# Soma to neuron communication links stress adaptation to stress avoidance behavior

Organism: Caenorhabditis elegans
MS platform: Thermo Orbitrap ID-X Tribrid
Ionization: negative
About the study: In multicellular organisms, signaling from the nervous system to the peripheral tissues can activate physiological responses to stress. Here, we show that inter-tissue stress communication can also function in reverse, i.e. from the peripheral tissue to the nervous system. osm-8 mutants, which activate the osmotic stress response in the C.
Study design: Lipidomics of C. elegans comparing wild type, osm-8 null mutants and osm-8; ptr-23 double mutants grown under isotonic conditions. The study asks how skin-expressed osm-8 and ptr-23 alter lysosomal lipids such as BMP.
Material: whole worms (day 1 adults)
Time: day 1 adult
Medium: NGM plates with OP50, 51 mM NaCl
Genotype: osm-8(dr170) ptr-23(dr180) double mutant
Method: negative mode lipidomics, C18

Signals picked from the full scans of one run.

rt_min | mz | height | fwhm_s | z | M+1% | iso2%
4.47 | 618.3775 | 5.1e4 | 9 | - | - | -
4.49 | 546.3175 | 1.8e5 | 6 | - | - | -
4.49 | 493.2475 | 1.4e5 | 8 | - | - | -
4.49 | 644.3928 | 1.3e5 | 17 | - | - | -
4.49 | 942.5703 | 1.1e5 | 12 | - | - | -
4.49 | 824.5078 | 8.3e4 | 8 | - | - | -
4.49 | 433.2263 | 8.2e4 | 6 | - | - | -
4.49 | 924.5598 | 7.8e4 | 15 | - | - | -
4.49 | 285.9996 | 7.3e4 | 47 | - | - | -
4.49 | 882.5489 | 6.5e4 | 29 | - | - | -
4.49 | 815.4904 | 6.2e4 | 29 | - | - | -
4.49 | 338.2393 | 5.5e4 | 32 | - | - | -
4.49 | 501.3067 | 5.2e4 | 35 | - | - | -
4.49 | 515.2493 | 5.1e4 | 12 | - | - | -
4.52 | 305.2593 | 1.8e5 | 6 | - | - | -
4.52 | 796.4760 | 9.6e4 | 26 | - | - | -
4.52 | 932.5854 | 6.6e4 | 24 | 1 | 75 | -
4.52 | 827.4899 | 5.7e4 | 44 | - | - | -
4.52 | 800.5074 | 5.3e4 | 21 | - | - | -
4.52 | 314.0099 | 4.9e4 | 15 | - | - | -
4.54 | 367.2275 | 3.9e5 | 8 | 1 | 26 | -
4.54 | 918.5484 | 2.6e5 | 21 | - | - | -
4.54 | 293.0700 | 1.4e5 | 8 | - | - | -
4.54 | 465.1982 | 1.3e5 | 9 | - | - | -
4.54 | 798.4920 | 1.0e5 | 24 | - | - | -
4.54 | 327.2904 | 8.0e4 | 8 | - | - | -
4.54 | 457.2802 | 6.1e4 | 67 | - | - | -
4.54 | 385.1499 | 5.6e4 | 55 | - | - | -
4.54 | 418.2160 | 5.4e4 | 38 | - | - | -
4.54 | 577.4837 | 4.6e4 | 9 | - | - | -
4.54 | 371.1344 | 4.4e4 | 15 | - | - | -
4.57 | 643.1556 | 9.2e4 | 26 | - | - | -
4.57 | 694.4293 | 9.1e4 | 8 | - | - | -
4.57 | 443.1924 | 8.4e4 | 23 | - | - | -
4.57 | 375.2384 | 5.9e4 | 41 | - | - | -
4.57 | 297.1706 | 5.6e4 | 40 | - | - | -
4.57 | 331.2126 | 4.4e4 | 15 | - | - | -
4.59 | 497.4208 | 1.5e5 | 37 | 1 | 24 | -
4.59 | 876.5605 | 1.4e5 | 15 | 1 | 48 | -
4.59 | 900.5374 | 1.0e5 | 35 | 1 | 51 | -
4.59 | 842.5175 | 1.0e5 | 15 | 1 | 57 | -
4.59 | 523.4729 | 7.7e4 | 17 | - | - | -
4.59 | 604.3625 | 6.4e4 | 9 | - | - | -
4.59 | 591.3017 | 6.3e4 | 17 | - | - | -
4.59 | 563.2709 | 5.6e4 | 17 | - | - | -
4.59 | 944.5835 | 4.8e4 | 15 | - | - | -
4.59 | 411.2021 | 4.7e4 | 17 | - | - | -
4.62 | 928.5546 | 2.3e5 | 15 | 1 | 47 | -
4.62 | 267.2403 | 1.5e5 | 6 | - | - | -
4.62 | 288.9979 | 7.7e4 | 32 | - | - | -
4.62 | 868.5332 | 7.3e4 | 44 | - | - | -
4.62 | 499.3638 | 6.8e4 | 23 | - | - | -
4.62 | 454.3981 | 6.4e4 | 49 | - | - | -
4.62 | 581.4784 | 5.8e4 | 30 | - | - | -
4.62 | 451.2181 | 5.5e4 | 59 | - | - | -
4.62 | 321.1917 | 4.4e4 | 11 | - | - | -
4.65 | 449.2031 | 4.0e5 | 11 | 1 | 21 | -
4.65 | 912.5593 | 1.5e5 | 47 | - | - | -
4.65 | 289.9926 | 5.8e4 | 37 | - | - | -
4.65 | 310.2023 | 5.6e4 | 20 | - | - | -
4.65 | 393.1762 | 4.7e4 | 11 | - | - | -
4.67 | 577.2328 | 2.2e5 | 9 | 1 | 37 | -
4.67 | 485.2388 | 6.3e4 | 46 | - | - | -
4.67 | 311.1134 | 5.5e4 | 37 | - | - | -
4.67 | 590.3828 | 5.3e4 | 12 | - | - | -
4.67 | 339.2537 | 5.0e4 | 17 | - | - | -
4.67 | 800.4705 | 4.5e4 | 9 | - | - | -
4.70 | 313.0783 | 3.5e5 | 9 | - | - | -
4.70 | 943.3729 | 2.3e5 | 8 | 1 | 61 | -
4.70 | 515.1263 | 1.3e5 | 11 | - | - | -
4.70 | 910.5443 | 1.0e5 | 11 | - | - | -
4.70 | 297.0470 | 9.7e4 | 8 | - | - | -
4.70 | 314.0773 | 5.8e4 | 6 | - | - | -
4.72 | 870.5485 | 1.0e5 | 21 | - | - | -
4.72 | 860.5647 | 8.1e4 | 26 | 1 | 53 | -
4.72 | 314.0098 | 4.6e4 | 8 | - | - | -
4.75 | 435.1513 | 1.7e5 | 18 | - | - | -
4.75 | 832.5336 | 8.2e4 | 14 | - | - | -
4.75 | 471.3324 | 6.4e4 | 23 | - | - | -
4.77 | 403.3062 | 1.9e5 | 8 | - | - | -
4.77 | 742.4438 | 1.0e5 | 8 | - | - | -
4.77 | 369.3371 | 8.6e4 | 11 | - | - | -
4.77 | 844.5337 | 6.6e4 | 24 | - | - | -
4.77 | 513.4156 | 5.9e4 | 6 | - | - | -
4.77 | 441.2128 | 5.3e4 | 11 | - | - | -
4.80 | 856.5330 | 2.7e5 | 14 | 1 | 65 | -
4.80 | 503.2134 | 2.1e5 | 11 | - | - | -
4.80 | 876.5382 | 1.0e5 | 11 | - | - | -
4.80 | 838.5231 | 7.5e4 | 12 | - | - | -
4.80 | 369.2279 | 5.2e4 | 20 | - | - | -
4.80 | 814.5231 | 4.7e4 | 18 | - | - | -
4.82 | 916.5316 | 2.7e5 | 6 | - | - | -
4.82 | 431.1924 | 1.9e5 | 15 | - | - | -
4.82 | 812.5065 | 1.6e5 | 9 | - | - | -
4.82 | 545.2963 | 7.6e4 | 23 | - | - | -
4.82 | 874.5794 | 7.4e4 | 8 | - | - | -
4.82 | 577.3227 | 5.9e4 | 15 | - | - | -
4.85 | 453.3946 | 2.5e5 | 34 | - | - | -
4.85 | 375.2021 | 2.3e5 | 111 | - | - | -
4.85 | 533.4548 | 1.9e5 | 6 | - | - | -
4.85 | 359.2072 | 1.7e5 | 26 | - | - | -
4.85 | 355.1757 | 1.6e5 | 9 | - | - | -
4.85 | 291.1450 | 1.5e5 | 15 | - | - | -
4.85 | 567.4626 | 1.4e5 | 11 | - | - | -
4.85 | 810.4916 | 1.4e5 | 21 | - | - | -
4.85 | 413.1813 | 1.2e5 | 26 | - | - | -
4.85 | 349.1501 | 1.1e5 | 58 | - | - | -
4.85 | 437.2389 | 1.1e5 | 12 | - | - | -
4.85 | 271.0823 | 1.0e5 | 18 | - | - | -
4.85 | 353.1965 | 8.9e4 | 18 | - | - | -
4.85 | 563.3067 | 8.8e4 | 14 | - | - | -
4.85 | 598.3053 | 8.7e4 | 9 | - | - | -
4.85 | 429.1762 | 8.6e4 | 17 | - | - | -
4.85 | 515.2495 | 7.7e4 | 35 | - | - | -
4.85 | 288.1167 | 7.7e4 | 12 | - | - | -
4.85 | 582.1922 | 7.6e4 | 8 | - | - | -
4.85 | 547.3123 | 7.5e4 | 15 | - | - | -
4.85 | 300.1531 | 7.0e4 | 62 | - | - | -
4.85 | 427.2334 | 6.9e4 | 68 | - | - | -
4.85 | 341.1235 | 6.7e4 | 70 | - | - | -
4.85 | 289.0928 | 6.7e4 | 168 | - | - | -
4.85 | 397.2592 | 6.6e4 | 27 | - | - | -
4.85 | 561.2914 | 6.2e4 | 123 | - | - | -
4.87 | 419.2387 | 3.5e5 | 9 | 1 | 40 | -
4.87 | 389.1813 | 3.5e5 | 139 | 1 | 32 | -
4.87 | 433.1126 | 3.4e5 | 6 | - | - | -
4.87 | 484.2129 | 2.6e5 | 8 | - | - | -
4.87 | 477.2337 | 2.6e5 | 12 | - | - | -
4.87 | 828.5021 | 2.4e5 | 8 | 1 | 51 | -
4.87 | 347.1708 | 2.4e5 | 34 | - | - | -
4.87 | 489.2338 | 2.3e5 | 11 | - | - | -
4.87 | 419.2283 | 2.3e5 | 11 | - | - | -
4.87 | 407.1920 | 2.1e5 | 17 | - | - | -
4.87 | 447.2232 | 2.0e5 | 58 | - | - | -
4.87 | 473.2827 | 1.9e5 | 9 | - | - | -
4.87 | 373.1501 | 1.9e5 | 9 | - | - | -
4.87 | 890.5753 | 1.9e5 | 12 | - | - | -
4.87 | 826.4861 | 1.8e5 | 9 | - | - | -
4.87 | 465.2338 | 1.8e5 | 8 | - | - | -
4.87 | 327.1448 | 1.7e5 | 79 | - | - | -
4.87 | 435.3144 | 1.7e5 | 9 | - | - | -
4.87 | 432.1927 | 1.7e5 | 6 | - | - | -
4.87 | 427.1138 | 1.6e5 | 6 | - | - | -
4.87 | 343.1395 | 1.6e5 | 23 | - | - | -
4.87 | 319.1397 | 1.4e5 | 11 | - | - | -
4.87 | 521.2601 | 1.4e5 | 12 | - | - | -
4.87 | 447.2594 | 1.3e5 | 9 | - | - | -
4.87 | 429.2490 | 1.3e5 | 12 | - | - | -
4.87 | 285.0979 | 1.2e5 | 11 | - | - | -
4.87 | 347.1344 | 1.1e5 | 27 | - | - | -
4.87 | 273.1708 | 1.1e5 | 11 | - | - | -
4.87 | 363.1657 | 1.1e5 | 15 | - | - | -
4.87 | 297.0977 | 1.1e5 | 17 | - | - | -
4.87 | 387.2384 | 1.1e5 | 20 | - | - | -
4.87 | 794.4967 | 1.0e5 | 14 | - | - | -
4.87 | 523.2753 | 1.0e5 | 8 | - | - | -
4.87 | 808.4756 | 1.0e5 | 14 | - | - | -
4.87 | 491.2858 | 9.4e4 | 17 | - | - | -
4.87 | 473.2743 | 9.4e4 | 23 | - | - | -
4.87 | 355.2487 | 9.1e4 | 26 | - | - | -
4.87 | 391.2331 | 8.7e4 | 15 | - | - | -
4.87 | 383.2435 | 8.5e4 | 53 | - | - | -
4.87 | 833.5369 | 8.4e4 | 20 | - | - | -
4.87 | 473.2024 | 8.3e4 | 55 | - | - | -
4.87 | 415.1607 | 8.3e4 | 12 | - | - | -
4.87 | 527.3584 | 8.2e4 | 11 | - | - | -
4.87 | 603.3022 | 8.1e4 | 18 | - | - | -
4.87 | 545.2601 | 8.0e4 | 40 | - | - | -
4.87 | 559.3119 | 8.0e4 | 12 | - | - | -
4.87 | 529.3015 | 7.3e4 | 34 | - | - | -
4.87 | 475.2908 | 7.0e4 | 24 | - | - | -
4.87 | 330.1639 | 6.7e4 | 66 | - | - | -
4.90 | 375.1656 | 3.0e5 | 846 | - | - | -
4.90 | 387.2020 | 2.4e5 | 53 | - | - | -
4.90 | 275.1135 | 1.9e5 | 43 | - | - | -
4.90 | 363.2020 | 1.9e5 | 50 | - | - | -
4.90 | 491.2493 | 1.8e5 | 21 | - | - | -
4.90 | 261.0979 | 1.7e5 | 17 | - | - | -
4.90 | 413.2206 | 1.4e5 | 8 | - | - | -
4.90 | 303.1084 | 1.4e5 | 41 | - | - | -
4.90 | 385.2228 | 1.2e5 | 37 | - | - | -
4.90 | 413.2541 | 1.1e5 | 9 | - | - | -
4.90 | 449.2389 | 1.1e5 | 31 | - | - | -
4.90 | 289.1656 | 1.1e5 | 21 | - | - | -
4.90 | 281.1393 | 1.0e5 | 24 | - | - | -
4.90 | 581.1912 | 9.9e4 | 15 | - | - | -
4.90 | 481.2287 | 9.6e4 | 18 | - | - | -
4.90 | 355.1393 | 9.2e4 | 37 | - | - | -
4.90 | 531.3168 | 8.9e4 | 17 | - | - | -
4.90 | 349.1863 | 8.8e4 | 18 | - | - | -
4.90 | 434.2111 | 8.4e4 | 11 | - | - | -
4.90 | 277.1808 | 8.2e4 | 61 | - | - | -
4.90 | 360.1742 | 8.2e4 | 91 | - | - | -
4.90 | 453.2338 | 7.7e4 | 15 | - | - | -
4.90 | 463.2546 | 7.3e4 | 46 | - | - | -
4.90 | 367.2485 | 6.0e4 | 24 | - | - | -
4.90 | 531.2445 | 5.9e4 | 130 | - | - | -
4.93 | 577.2325 | 3.0e5 | 8 | 1 | 32 | -
4.93 | 537.4886 | 2.3e5 | 8 | - | - | -
4.93 | 371.1707 | 2.3e5 | 37 | - | - | -
